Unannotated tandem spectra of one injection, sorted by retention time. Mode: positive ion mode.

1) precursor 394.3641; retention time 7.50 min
MZ: 133.0903; 195.1273; 85.1041; 89.0636; 151.0995; 177.1162; 230.1559; 295.0747; 113.1355; 107.0731; 71.0886; 196.1314; 149.0586
relative abundance: 100; 90; 71; 53; 39; 27; 24; 21; 20; 18; 15; 15; 15

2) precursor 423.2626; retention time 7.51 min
MZ: 180.9948; 152.9992; 162.9836; 199.0059; 134.9874; 237.0590; 181.9980
relative abundance: 100; 55; 38; 17; 13; 5; 4

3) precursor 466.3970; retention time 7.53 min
MZ: 133.0900; 89.0631; 180.9942; 177.1175; 283.1821; 199.0040; 237.0571; 252.1773; 421.3604; 85.0982; 134.0908; 71.0887; 239.1565; 311.1353; 437.1598; 152.9979; 199.1544; 445.3821; 113.1358; 464.3174; 111.1210
relative abundance: 100; 69; 43; 37; 21; 12; 8; 8; 8; 8; 8; 7; 6; 6; 6; 6; 6; 6; 5; 5; 5

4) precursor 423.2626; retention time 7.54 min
MZ: 180.9943; 152.9987; 162.9836; 199.0055; 134.9875; 181.9982; 237.0581
relative abundance: 100; 51; 36; 17; 12; 5; 4

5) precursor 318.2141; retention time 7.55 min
MZ: 318.2155; 251.0853; 207.0599; 233.0765; 149.0641; 277.1031; 150.0671; 163.0300; 183.0811; 161.0668; 106.0416; 105.0367; 205.0968; 296.1982; 181.0416; 225.0718; 275.1987; 227.1085; 274.1856; 189.0470; 151.0674; 139.0533
relative abundance: 100; 37; 36; 31; 27; 27; 27; 23; 18; 18; 16; 14; 11; 11; 11; 9; 9; 9; 8; 8; 7; 7

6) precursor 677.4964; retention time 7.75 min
MZ: 677.4962; 365.1451; 337.1128; 366.1473; 338.1151; 675.4845
relative abundance: 100; 30; 13; 6; 3; 1

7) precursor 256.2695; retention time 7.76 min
MZ: 256.2697; 102.0956; 116.1108; 88.0811
relative abundance: 100; 10; 5; 5

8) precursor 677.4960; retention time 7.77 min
MZ: 677.4969; 365.1446; 337.1123; 366.1481; 338.1163
relative abundance: 100; 36; 17; 6; 3

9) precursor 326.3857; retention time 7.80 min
MZ: 326.3860; 186.2250; 85.0997
relative abundance: 100; 21; 3

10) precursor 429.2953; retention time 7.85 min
MZ: 427.3464; 225.0810; 179.0738; 151.0784; 197.0863; 207.0688; 161.0600; 149.0660; 125.0638
relative abundance: 100; 32; 27; 25; 21; 14; 6; 5; 5

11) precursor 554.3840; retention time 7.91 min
MZ: 554.3839; 133.0891; 551.3597; 551.4077; 105.0357
relative abundance: 100; 3; 3; 3; 2

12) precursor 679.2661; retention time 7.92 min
MZ: 365.1441; 677.4970; 337.1125; 366.1485; 338.1151
relative abundance: 100; 48; 41; 24; 12

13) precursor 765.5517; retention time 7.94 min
MZ: 765.5507; 449.3142; 451.2790; 337.1141; 450.3167; 452.2857; 451.3259; 338.1132; 763.5157; 365.1423; 763.4725; 762.5955
relative abundance: 100; 23; 15; 7; 7; 3; 2; 2; 1; 1; 1; 1

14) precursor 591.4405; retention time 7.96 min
MZ: 411.3713; 589.4424; 412.3744; 413.3774; 591.4460; 429.3802
relative abundance: 100; 62; 30; 6; 5; 4

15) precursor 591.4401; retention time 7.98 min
MZ: 411.3708; 589.4421; 412.3738; 591.4482; 413.3798; 429.3835
relative abundance: 100; 79; 29; 9; 5; 4

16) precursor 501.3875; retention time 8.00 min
MZ: 501.3868; 499.3752; 433.1982; 415.1951; 451.2126
relative abundance: 100; 4; 2; 2; 1

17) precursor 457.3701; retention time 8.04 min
MZ: 455.3615; 421.3561; 422.3575; 439.3693; 437.3463; 215.1486; 95.0887; 203.1453; 175.1531; 119.0891; 440.3618; 161.1369; 403.3456; 423.3624; 187.1490; 107.0883; 191.1824; 438.3530; 147.1187; 149.0649; 137.1327; 313.2650
relative abundance: 100; 61; 18; 18; 16; 11; 8; 7; 7; 6; 6; 6; 5; 5; 5; 5; 5; 5; 4; 4; 4; 4

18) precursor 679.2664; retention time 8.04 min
MZ: 365.1441; 337.1124; 677.4965; 366.1469; 338.1156
relative abundance: 100; 50; 37; 24; 12

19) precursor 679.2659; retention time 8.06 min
MZ: 365.1442; 337.1110; 677.4968; 366.1471; 338.1144
relative abundance: 100; 42; 29; 19; 8

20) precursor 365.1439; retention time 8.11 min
MZ: 365.1435; 243.1035
relative abundance: 100; 5

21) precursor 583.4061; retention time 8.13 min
MZ: 583.4045; 580.3997; 89.0625; 337.1089; 483.3836; 581.3777; 580.8994; 133.0877
relative abundance: 100; 4; 3; 3; 2; 2; 2; 2

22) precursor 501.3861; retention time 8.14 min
MZ: 501.3862; 498.2820; 499.3640; 283.2738; 442.2193; 499.3062
relative abundance: 100; 3; 3; 2; 2; 1

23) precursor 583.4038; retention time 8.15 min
MZ: 583.4059; 581.4195; 580.3776; 267.1641; 558.0315; 581.3614; 483.3696; 567.4741; 227.1318; 371.2417
relative abundance: 100; 3; 3; 3; 3; 3; 2; 2; 2; 2

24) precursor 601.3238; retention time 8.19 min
MZ: 601.3239; 315.1034; 259.0396; 527.2489; 545.2592; 179.0712; 499.2536; 471.1856; 546.2645; 316.1074; 501.2690; 528.2508; 443.1899; 177.0320; 445.2073; 472.1882; 500.2600; 260.0428; 371.1280; 427.1961; 197.0809; 444.1923
relative abundance: 100; 39; 17; 16; 15; 12; 11; 10; 5; 5; 5; 4; 4; 3; 2; 2; 2; 2; 2; 1; 1; 1

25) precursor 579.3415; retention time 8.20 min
MZ: 263.0002; 180.9926; 235.0045; 244.9892; 319.0635; 237.0567; 264.0048; 199.0038; 216.9944; 152.9981; 219.0092; 162.9827; 449.2022; 393.1396; 375.1278; 291.0688; 236.0074; 281.0119; 275.0741
relative abundance: 100; 43; 38; 21; 15; 11; 10; 10; 7; 7; 7; 7; 7; 7; 5; 4; 4; 4; 3

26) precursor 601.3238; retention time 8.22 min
MZ: 601.3233; 315.1029; 545.2600; 527.2491; 259.0392; 179.0713; 499.2535; 471.1859; 316.1064; 546.2635; 501.2681; 443.1886; 528.2504; 500.2573; 177.0320; 427.1930; 472.1869; 445.2048; 397.1086; 260.0417; 215.0489; 180.0746
relative abundance: 100; 41; 17; 15; 13; 13; 11; 10; 5; 5; 4; 4; 4; 4; 3; 2; 2; 2; 1; 1; 1; 1

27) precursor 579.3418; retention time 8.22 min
MZ: 263.0002; 180.9932; 235.0047; 244.9892; 319.0636; 199.0038; 237.0566; 264.0039; 219.0101; 216.9933; 449.2034; 162.9826; 152.9973; 375.1268; 393.1381; 291.0673; 281.0109; 293.1205; 191.0147; 236.0081; 181.9960
relative abundance: 100; 45; 33; 19; 14; 9; 9; 8; 8; 7; 7; 7; 5; 5; 5; 4; 4; 4; 4; 3; 3

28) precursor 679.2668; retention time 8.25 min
MZ: 365.1434; 337.1112; 366.1459; 581.2560; 637.3188; 338.1164; 582.2576; 638.3195
relative abundance: 100; 49; 19; 14; 12; 10; 6; 4

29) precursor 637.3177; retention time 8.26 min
MZ: 581.2546; 637.3208; 393.0956; 525.1915; 582.2594; 337.0306; 526.1935; 337.1093; 147.1196; 583.2602; 469.1276; 325.2076; 338.0355; 394.0998
relative abundance: 100; 44; 34; 32; 31; 26; 10; 7; 6; 6; 6; 5; 4; 4

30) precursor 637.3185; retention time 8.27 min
MZ: 581.2548; 637.3199; 393.0941; 582.2584; 525.1921; 337.0294; 147.1195; 325.2068; 583.2604; 526.1942; 469.1256; 337.1123; 394.0999; 239.0504; 295.1143
relative abundance: 100; 43; 36; 34; 31; 27; 11; 10; 9; 9; 8; 7; 5; 5; 3

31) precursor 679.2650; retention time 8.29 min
MZ: 365.1433; 337.1123; 366.1472; 338.1131; 581.2550; 637.3219; 676.4780; 677.4647; 582.2567
relative abundance: 100; 43; 24; 10; 6; 5; 4; 3; 3

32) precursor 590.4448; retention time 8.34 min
MZ: 587.4233; 588.4269; 397.2323; 533.2545; 117.0942; 137.1059; 411.3619; 175.1353; 171.0348; 108.0880; 265.1241; 379.2167; 587.3313; 99.0828
relative abundance: 100; 43; 14; 10; 10; 8; 8; 7; 6; 6; 6; 5; 5; 5

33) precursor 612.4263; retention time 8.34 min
MZ: 612.4257; 609.3416; 269.1414; 283.2722; 609.4151; 209.0610; 610.3428; 610.4135; 543.2458; 259.0385; 179.0728; 333.1171; 99.0850; 317.1784; 561.2572; 157.1241; 389.1708; 313.2057
relative abundance: 100; 5; 3; 3; 3; 2; 2; 2; 2; 2; 2; 2; 2; 2; 2; 1; 1; 1

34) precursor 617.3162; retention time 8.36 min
MZ: 617.3182; 540.0173; 478.0005; 558.0289; 269.1386; 476.0012; 315.1025; 259.0394; 393.9784; 389.1783; 415.9780; 455.9956; 413.9870; 179.0713; 561.2527; 613.9333; 331.0987; 614.4375; 275.0325; 289.9504; 331.9602; 515.2428
relative abundance: 100; 95; 42; 33; 26; 26; 25; 20; 18; 17; 16; 13; 12; 11; 11; 9; 9; 9; 7; 7; 7; 7

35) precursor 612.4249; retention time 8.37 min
MZ: 612.4234; 315.1008; 269.1452; 609.3884; 609.4233; 610.4291; 610.3637; 609.3345; 179.0723; 259.0363; 561.2552; 135.1210; 389.1780; 515.2533
relative abundance: 100; 3; 3; 3; 2; 2; 2; 2; 2; 2; 1; 1; 1; 1

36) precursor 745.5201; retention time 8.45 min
MZ: 745.5204; 743.5091; 365.1400; 337.1071; 742.5012
relative abundance: 100; 7; 4; 3; 3

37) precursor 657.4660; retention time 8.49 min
MZ: 657.4663; 655.4711; 338.1142; 339.1171; 309.2855
relative abundance: 100; 5; 3; 2; 2

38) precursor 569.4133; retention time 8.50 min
MZ: 569.4136; 567.3800
relative abundance: 100; 3

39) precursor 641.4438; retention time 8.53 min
MZ: 641.4466; 325.2030; 337.1089; 639.3939; 638.4294; 117.0937; 326.2099; 338.1101; 365.1339
relative abundance: 100; 8; 6; 5; 2; 2; 2; 2; 1

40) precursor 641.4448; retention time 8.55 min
MZ: 641.4431; 325.2023; 337.1106; 639.4303; 639.3982; 639.8970; 563.3848; 297.2779; 638.4492; 186.1252
relative abundance: 100; 7; 3; 2; 2; 1; 1; 1; 1; 1

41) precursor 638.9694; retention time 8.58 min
MZ: 325.2040; 337.1104; 637.4341; 338.1152; 635.4622; 309.2789; 635.4275; 621.4239; 389.2575; 637.3976; 117.0906; 326.2110; 563.3907; 157.1061
relative abundance: 100; 80; 32; 24; 22; 21; 21; 20; 20; 19; 18; 18; 17; 16

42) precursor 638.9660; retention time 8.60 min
MZ: 337.1102; 325.2043; 117.0937; 157.1061; 637.4265; 563.3904; 81.0337; 338.1102; 175.1401; 326.2166; 445.2849
relative abundance: 100; 76; 29; 27; 26; 21; 17; 17; 17; 17; 16

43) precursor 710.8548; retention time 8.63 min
MZ: 365.1421; 366.1439; 707.5042; 708.5093; 137.1087; 108.0878; 175.1365; 707.4171; 157.1234; 157.1077; 337.1041; 708.4292; 233.1823; 505.3405; 87.0471; 367.1350; 641.4421
relative abundance: 100; 43; 17; 12; 12; 11; 10; 8; 7; 7; 7; 5; 5; 5; 5; 5; 5

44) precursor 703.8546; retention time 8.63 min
MZ: 365.1429; 701.4896; 366.1477; 175.1370; 700.4711; 117.0937; 115.0767; 337.1143; 233.0812; 133.0874
relative abundance: 100; 17; 13; 12; 9; 8; 6; 5; 5; 5

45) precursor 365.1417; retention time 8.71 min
MZ: 365.1428; 159.1192; 145.1044; 157.1036; 243.1067; 147.1201; 109.1036
relative abundance: 100; 11; 7; 6; 6; 6; 4

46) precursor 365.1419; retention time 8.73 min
MZ: 365.1411; 243.1059; 157.1055
relative abundance: 100; 10; 6

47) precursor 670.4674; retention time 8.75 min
MZ: 670.4645; 667.5202; 365.1407; 667.4103; 325.2075; 117.0942; 668.4222; 447.3054; 668.5143; 668.4693; 505.3412
relative abundance: 100; 4; 4; 3; 2; 2; 2; 2; 2; 1; 1

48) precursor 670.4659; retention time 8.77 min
MZ: 670.4658; 667.4160; 365.1423; 325.2021; 117.0944; 668.4260; 563.3743; 175.1393; 668.5223; 447.2955; 366.1402
relative abundance: 100; 3; 1; 1; 1; 1; 1; 1; 1; 1; 1

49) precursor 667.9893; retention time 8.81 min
MZ: 117.0911; 665.4579; 665.5015; 175.1356; 157.1075; 365.1405; 115.0775; 389.2552; 621.4366; 448.3007; 331.2185; 564.3952; 325.2034; 186.1292; 666.4442; 664.9563
relative abundance: 100; 97; 86; 81; 75; 72; 61; 56; 53; 44; 43; 42; 41; 41; 40; 40

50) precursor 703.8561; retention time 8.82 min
MZ: 365.1416; 701.5296; 366.1508; 175.1362; 115.0756; 349.1905; 108.0879; 701.4321; 117.0951; 670.4799; 87.0490; 233.1754; 338.1238; 337.1126
relative abundance: 100; 23; 15; 14; 10; 9; 8; 6; 5; 5; 5; 5; 5; 4

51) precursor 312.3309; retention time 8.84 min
MZ: 312.3312; 149.0613; 105.0367; 88.0787; 150.0660
relative abundance: 100; 78; 22; 10; 6

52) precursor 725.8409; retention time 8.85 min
MZ: 725.8395; 723.4755; 447.3042; 554.3719; 505.3411; 467.8313; 583.9002; 409.7759
relative abundance: 100; 8; 7; 5; 5; 5; 4; 4

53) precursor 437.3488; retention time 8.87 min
MZ: 437.3479; 419.3394; 287.2480; 123.1173; 189.1687; 420.3391; 235.1741; 173.1360; 191.1808; 187.1547; 233.1898; 177.1737; 163.1157; 109.1029; 215.1480; 199.1495; 269.1920; 95.0879; 175.1516; 135.1205; 285.2286; 149.0980
relative abundance: 100; 3; 2; 2; 2; 1; 1; 1; 1; 1; 1; 1; 1; 1; 1; 1; 1; 1; 1; 1; 1; 1

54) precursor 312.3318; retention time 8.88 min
MZ: 149.0613; 312.3296; 105.0350; 135.0836; 139.9896; 150.0580; 118.9683; 116.9708; 105.0746
relative abundance: 100; 77; 40; 15; 13; 8; 7; 7; 6

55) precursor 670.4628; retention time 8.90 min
MZ: 670.4642; 668.4229; 667.4166; 667.5214; 215.0229; 365.1414; 197.0104; 169.0203; 407.2088; 325.2103; 447.2971; 179.0013; 619.4059; 668.9472
relative abundance: 100; 9; 8; 7; 6; 6; 5; 5; 5; 4; 4; 3; 3; 3

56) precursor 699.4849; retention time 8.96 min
MZ: 699.4861; 175.1357; 117.0922; 447.2958; 337.1039; 459.3402; 505.3425; 99.0807; 331.2100; 157.1239; 697.9618; 621.4257; 233.1785; 679.4720; 563.3801; 157.1044; 313.1947; 697.5250
relative abundance: 100; 2; 2; 2; 2; 1; 1; 1; 1; 1; 1; 1; 1; 1; 1; 1; 1; 1

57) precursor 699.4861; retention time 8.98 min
MZ: 699.4849; 117.0940; 389.2514; 505.3372; 337.1116; 186.1261; 175.1356; 621.4307; 447.3024; 696.9860; 115.0765; 679.4678; 696.4779; 233.1709; 331.2202; 460.3370; 206.1434; 563.3453; 118.0954; 459.3302; 99.0826
relative abundance: 100; 2; 2; 2; 1; 1; 1; 1; 1; 1; 1; 1; 1; 1; 1; 1; 1; 1; 1; 1; 1

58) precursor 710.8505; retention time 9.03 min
MZ: 365.1408; 366.1451; 117.0932; 233.1755; 108.0883; 175.1340; 337.1080; 137.1090; 157.1258; 707.4957; 115.0754; 166.1310; 505.3429; 389.2493; 707.4636; 447.2838; 621.4357; 186.1244; 224.1741; 563.3806; 708.4986; 177.1217
relative abundance: 100; 27; 22; 17; 16; 13; 11; 11; 10; 9; 7; 7; 7; 7; 6; 6; 5; 5; 5; 5; 4; 4

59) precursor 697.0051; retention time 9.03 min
MZ: 384.3318; 401.3573; 665.6117; 447.2893; 389.2490; 505.3483; 105.0717; 385.3239; 117.0922; 384.2833; 693.4490; 115.0774; 313.2061; 563.3831; 621.4252; 679.4689; 694.4673; 331.2166; 157.1253; 117.0708; 175.1334; 337.1142
relative abundance: 100; 56; 27; 8; 8; 8; 8; 8; 7; 7; 7; 7; 7; 6; 6; 6; 6; 5; 5; 5; 5; 5

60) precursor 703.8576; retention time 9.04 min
MZ: 384.3308; 401.3583; 700.4874; 665.6039; 365.1399; 385.3358; 700.9890; 699.9866; 402.3605; 666.6107; 701.5128; 355.3027; 117.0927; 386.3399; 366.1417; 667.6167; 115.0779; 356.3091; 175.1342; 403.3658
relative abundance: 100; 51; 46; 36; 33; 28; 25; 18; 16; 14; 9; 9; 6; 5; 5; 5; 4; 4; 4; 3

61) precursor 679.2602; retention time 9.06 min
MZ: 365.1405; 337.1094; 366.1444; 338.1122; 117.0919; 677.4523; 175.1347; 115.0783; 367.1462
relative abundance: 100; 51; 20; 11; 5; 4; 4; 3; 3

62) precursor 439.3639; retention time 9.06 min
MZ: 439.3626; 233.1927; 137.1323; 149.1344; 121.1043; 147.1193; 437.3482; 287.2389; 133.1013; 135.1203; 205.1600; 301.2161; 163.1152; 149.0959; 109.0990; 123.1145; 107.0863; 243.1709; 233.1577; 165.1267; 173.1366; 159.1212
relative abundance: 100; 4; 3; 3; 3; 3; 3; 3; 3; 3; 3; 3; 3; 3; 3; 2; 2; 2; 2; 2; 2; 2

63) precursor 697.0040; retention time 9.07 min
MZ: 384.3308; 401.3568; 665.6037; 385.3411; 563.3766; 693.4646; 105.0730; 215.1489; 337.1178; 355.2935
relative abundance: 100; 66; 38; 13; 12; 8; 8; 7; 7; 7

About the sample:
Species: Homo sapiens
Acquired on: maXis
Preparation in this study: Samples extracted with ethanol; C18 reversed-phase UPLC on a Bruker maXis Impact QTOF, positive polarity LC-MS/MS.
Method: C18 RP-UPLC maXis Impact positive mode
Material: skin swab
Clinical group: healthy late preterm infant
Keywords: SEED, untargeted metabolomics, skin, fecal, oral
